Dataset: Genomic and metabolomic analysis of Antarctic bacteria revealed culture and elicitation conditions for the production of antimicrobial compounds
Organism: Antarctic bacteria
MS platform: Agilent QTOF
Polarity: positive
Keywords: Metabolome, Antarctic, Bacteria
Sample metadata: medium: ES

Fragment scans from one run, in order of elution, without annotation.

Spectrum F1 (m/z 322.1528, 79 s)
51.0181|31
56.9691|38
57.0804|12
66.0383|42
69.0238|18
77.0282|100
78.0334|9
91.0293|9
92.0381|35
92.0470|16
93.0596|25
105.0540|20
107.0361|10
112.9937|21
116.0365|16
117.0432|29
118.0372|8
118.0506|7
119.0613|9
130.0477|10
133.0587|13
134.9959|10
140.0359|16
143.0520|22
147.0779|8
149.0867|7
152.0334|8
204.0309|14

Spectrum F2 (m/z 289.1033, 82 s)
51.0116|100
51.9279|16
56.9542|30
71.0356|34
72.9835|19
79.0390|34
105.0613|23
116.0475|24
144.0672|9
147.0669|9
153.0380|39
155.0585|10
166.0424|23
244.0972|27

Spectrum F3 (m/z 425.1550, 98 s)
77.0380|29
101.0750|97
105.0561|100
110.0678|47
131.0599|45
341.2040|25
355.2122|26

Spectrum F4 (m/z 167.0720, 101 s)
50.0153|10
51.0227|40
52.0256|7
61.0062|16
62.0139|14
63.0221|100
64.0250|23
65.0379|10
74.0143|42
75.0219|30
76.0283|15
77.0370|9
78.0334|8
85.0054|10
86.0142|6
87.0209|47
88.0278|46
89.0378|26
98.0166|14
113.0370|46
114.0343|23
115.0531|10
138.0392|14
138.0504|12
139.0520|40
140.0539|8
164.0476|5

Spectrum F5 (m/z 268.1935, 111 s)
51.0161|7
63.0148|12
65.0305|23
66.0378|27
77.0290|72
78.0322|8
80.0402|31
91.0434|41
92.0487|16
93.0458|7
106.0500|11
107.0469|22
115.0406|8
117.0437|10
118.0520|61
119.0547|15
128.0463|24
129.0528|13
130.0493|7
139.0381|7
140.0359|13
154.0475|16
166.0459|21
167.0539|100
168.0600|63
169.0621|9
182.0717|10
183.0742|10

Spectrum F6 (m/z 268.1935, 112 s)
51.0168|16
53.0324|17
65.0312|17
66.0395|39
77.0298|36
78.0315|13
80.0397|24
91.0419|42
92.0458|24
93.0473|11
104.0355|8
106.0516|20
107.0450|25
117.0444|8
118.0514|75
119.0572|10
128.0430|17
139.0352|17
141.0566|10
143.0533|11
156.0575|10
166.0446|47
167.0535|100
168.0592|39
169.0652|31
182.0721|32
183.0669|11
195.0650|11

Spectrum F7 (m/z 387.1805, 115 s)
77.0294|53
79.0444|36
103.0417|26
105.0575|100
106.0599|8

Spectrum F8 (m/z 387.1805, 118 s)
51.0167|7
65.0298|5
77.0304|62
78.0320|7
79.0459|59
91.0432|16
103.0420|41
104.0462|8
105.0582|100
106.0616|8

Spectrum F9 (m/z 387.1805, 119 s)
77.0294|58
78.0309|5
79.0450|35
91.0430|7
103.0427|26
105.0576|100
106.0598|14

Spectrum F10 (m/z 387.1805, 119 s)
51.0174|8
65.0299|5
77.0296|62
79.0446|61
80.0482|6
103.0420|13
105.0580|100
106.0605|8

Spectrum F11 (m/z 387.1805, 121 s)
51.0190|4
65.0316|6
77.0302|52
79.0453|46
80.0477|5
91.0433|13
103.0429|15
105.0577|100
106.0613|15

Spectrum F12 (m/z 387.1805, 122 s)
51.0164|7
77.0299|51
78.0338|4
79.0458|38
91.0445|8
103.0421|25
105.0582|100
106.0617|10

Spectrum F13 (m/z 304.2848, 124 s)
55.0472|43
56.0440|100
57.0451|8
57.0624|24
60.0383|15
65.0315|6
77.0290|16
78.0232|14
88.0635|22
93.0473|27
130.0501|8
216.0586|7
220.0727|13

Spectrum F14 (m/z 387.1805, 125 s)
77.0302|64
79.0454|52
91.0438|6
103.0420|32
105.0584|100
106.0618|8

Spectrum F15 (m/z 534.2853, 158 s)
55.0490|7
57.0270|5
69.0253|11
77.0297|4
78.0319|4
79.0444|10
83.0403|8
85.0179|5
91.0436|4
93.0588|17
99.0331|4
105.0574|100
106.0610|10

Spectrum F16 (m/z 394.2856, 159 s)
55.0475|60
65.0320|15
66.0402|18
77.0285|13
80.0427|13
81.0481|17
83.0742|20
91.0295|13
92.0381|36
93.0479|100
106.0156|12
106.0405|39
106.0498|22
107.0494|80
108.0530|19
120.0667|29
133.0256|11
134.0336|50
139.0362|18
156.0628|32
166.0463|14
167.0546|46
168.0574|15
169.0642|21
181.0535|12
182.0626|11
183.0733|98
184.0786|74

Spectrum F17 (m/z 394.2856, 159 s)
53.0316|8
55.0480|57
65.0303|16
66.0398|9
77.0298|8
81.0475|13
83.0767|10
92.0391|11
93.0459|93
104.0381|9
106.0403|16
107.0472|63
108.0542|11
118.0504|18
120.0662|25
128.0442|14
133.0258|7
134.0358|28
135.0784|11
143.0577|10
156.0598|10
167.0541|15
168.0547|9
169.0573|7
181.0557|10
182.0634|8
183.0721|43
184.0799|100

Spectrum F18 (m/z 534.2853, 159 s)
55.0485|14
69.0259|15
77.0299|16
79.0458|4
83.0398|9
85.0200|9
91.0433|5
93.0603|16
103.0421|10
105.0583|100
119.0352|10

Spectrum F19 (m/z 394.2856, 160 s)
55.0481|57
65.0308|35
81.0468|28
83.0742|16
92.0387|28
93.0469|92
94.0501|7
104.0389|11
106.0147|11
106.0400|33
107.0482|100
108.0527|16
120.0675|18
133.0207|16
134.0325|31
135.0352|23
135.0744|14
144.0485|16
145.0685|8
158.0757|11
167.0535|36
168.0551|34
169.0467|9
181.0531|14
182.0637|11
183.0702|66
184.0772|100
185.0827|23

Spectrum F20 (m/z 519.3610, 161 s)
57.0697|7
91.0537|10
106.0641|12
115.0535|6
118.0647|17
130.0648|8
131.0713|9
132.0800|78
133.0840|11
134.0954|11
144.0796|16
145.0865|21
158.0944|15
159.1036|33
160.1036|6
174.1265|100
175.1304|19
198.1274|6

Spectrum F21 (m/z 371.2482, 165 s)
157.0878|9
158.0958|6
182.0939|5
184.1123|11
325.1697|5
339.1854|100
340.1904|27

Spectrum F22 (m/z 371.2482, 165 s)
157.0869|15
158.0936|7
182.0968|10
183.0994|5
184.1111|16
325.1686|10
339.1855|100
340.1884|28
341.1909|6

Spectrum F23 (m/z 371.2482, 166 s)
156.0795|6
157.0887|31
158.0927|13
184.1105|11
198.1236|6
262.0955|5
325.1629|15
339.1838|100
340.1869|38
341.1942|8

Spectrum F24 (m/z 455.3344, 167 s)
67.0538|100
79.0532|41
93.0670|26
107.0495|28
130.0661|34
143.0723|19
195.0869|22
205.0731|23
206.0938|30
207.0941|16
215.0562|13
260.1230|35
287.1592|56
327.1842|8
365.2014|42

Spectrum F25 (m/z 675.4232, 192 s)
55.0534|87
69.0359|85
70.0343|61
77.0361|34
83.0481|100
85.0302|56
93.0644|9
105.0665|39
109.0954|28
111.0433|32
119.0461|52
121.0628|70
174.1220|47
198.1225|30
271.0890|39
384.1396|38

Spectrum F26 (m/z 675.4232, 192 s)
55.0523|19
71.0455|16
83.0479|40
85.0231|16
93.0694|100
105.0679|31
132.0774|33
211.1192|13
238.1281|12
265.0936|51
348.6986|7
